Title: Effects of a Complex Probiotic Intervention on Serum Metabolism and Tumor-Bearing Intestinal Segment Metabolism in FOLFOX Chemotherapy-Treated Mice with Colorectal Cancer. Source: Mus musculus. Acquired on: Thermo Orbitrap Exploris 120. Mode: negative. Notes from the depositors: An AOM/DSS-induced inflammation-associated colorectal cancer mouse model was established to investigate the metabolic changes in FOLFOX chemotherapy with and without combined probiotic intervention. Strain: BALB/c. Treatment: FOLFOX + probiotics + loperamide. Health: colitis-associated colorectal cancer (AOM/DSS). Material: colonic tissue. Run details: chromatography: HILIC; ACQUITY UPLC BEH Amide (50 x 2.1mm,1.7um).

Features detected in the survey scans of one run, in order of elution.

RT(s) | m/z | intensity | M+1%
115 | 1093.480 | 4.4e5 | -
115 | 494.323 | 3.9e5 | -
115 | 825.215 | 3.8e5 | -
115 | 798.380 | 3.8e5 | -
115 | 305.046 | 3.1e5 | -
115 | 70.260 | 1.9e5 | -
115 | 283.254 | 1.6e5 | -
115 | 825.398 | 1.2e6 | 50
115 | 530.300 | 7.8e5 | -
115 | 608.355 | 6.7e5 | 41
115 | 1079.685 | 5.6e5 | 69
115 | 235.108 | 3.5e5 | -
115 | 874.416 | 3.3e5 | 41
115 | 730.377 | 2.6e5 | -
116 | 1014.451 | 1.3e6 | 60
116 | 672.333 | 1.2e6 | 36
116 | 973.621 | 1.1e6 | 53
116 | 221.011 | 1.1e6 | -
116 | 961.621 | 1.1e6 | -
116 | 670.318 | 8.6e5 | 28
116 | 115.021 | 6.5e5 | -
116 | 307.033 | 5.9e5 | -
116 | 189.054 | 5.5e5 | -
116 | 760.388 | 5.2e5 | 58
116 | 743.407 | 4.6e5 | -
116 | 83.155 | 3.8e5 | -
116 | 492.307 | 3.5e5 | -
116 | 770.369 | 3.4e5 | -
116 | 532.297 | 2.5e5 | -
116 | 593.354 | 2.3e5 | -
116 | 290.059 | 2.3e5 | -
116 | 658.392 | 2.2e5 | -
116 | 712.342 | 2.1e5 | -
116 | 212.082 | 2.0e5 | -
116 | 741.392 | 2.0e5 | -
116 | 1038.448 | 1.9e5 | -
116 | 88.638 | 1.9e5 | -
116 | 1028.469 | 1.7e5 | -
116 | 663.131 | 1.6e5 | -
117 | 552.328 | 1.6e6 | 23
117 | 89.017 | 1.4e6 | -
117 | 959.604 | 1.3e6 | 57
117 | 774.440 | 1.0e6 | 44
117 | 390.168 | 7.9e5 | -
117 | 265.118 | 7.2e5 | -
117 | 764.377 | 7.0e5 | -
117 | 291.056 | 6.7e5 | 17
117 | 573.105 | 6.7e5 | -
117 | 453.164 | 6.4e5 | -
117 | 592.320 | 5.6e5 | -
117 | 957.591 | 5.3e5 | -
117 | 543.303 | 5.3e5 | -
117 | 590.305 | 5.2e5 | -
117 | 569.356 | 4.8e5 | -
117 | 540.329 | 4.7e5 | -
117 | 129.019 | 4.5e5 | -
117 | 608.295 | 4.2e5 | -
117 | 541.287 | 3.8e5 | -
117 | 606.279 | 3.3e5 | -
117 | 469.104 | 2.7e5 | -
117 | 352.088 | 2.4e5 | -
117 | 768.354 | 2.4e5 | -
117 | 217.011 | 1.6e6 | 8
117 | 379.085 | 1.6e6 | 19
117 | 395.059 | 1.2e6 | 17
117 | 89.046 | 1.2e6 | -
117 | 273.127 | 1.0e6 | -
117 | 89.002 | 9.4e5 | -
117 | 215.139 | 5.8e5 | -
117 | 744.356 | 4.9e5 | -
117 | 277.023 | 4.8e5 | -
117 | 734.371 | 4.0e5 | -
117 | 438.124 | 3.5e5 | -
117 | 492.344 | 3.3e5 | -
117 | 947.608 | 3.0e5 | -
117 | 563.269 | 2.8e5 | -
117 | 267.097 | 2.6e5 | -
117 | 289.036 | 1.8e5 | -
118 | 604.309 | 1.4e6 | 25
118 | 186.113 | 1.3e6 | -
118 | 748.425 | 1.0e6 | 35
118 | 988.436 | 7.4e5 | 58
118 | 556.323 | 7.0e5 | -
118 | 931.573 | 6.4e5 | -
118 | 736.350 | 5.7e5 | -
118 | 293.113 | 5.1e5 | -
118 | 644.302 | 5.0e5 | -
118 | 346.062 | 3.3e5 | -
118 | 395.032 | 2.7e5 | -
118 | 564.364 | 2.5e5 | -
118 | 632.376 | 2.2e5 | -
118 | 579.244 | 2.0e5 | -
118 | 465.159 | 1.6e5 | -
118 | 641.088 | 1.5e5 | -
119 | 543.339 | 1.5e6 | 27
119 | 187.047 | 1.2e6 | -
119 | 732.392 | 1.1e6 | 42
119 | 905.560 | 1.0e6 | -
119 | 526.313 | 9.5e5 | 51
119 | 145.050 | 9.2e5 | -
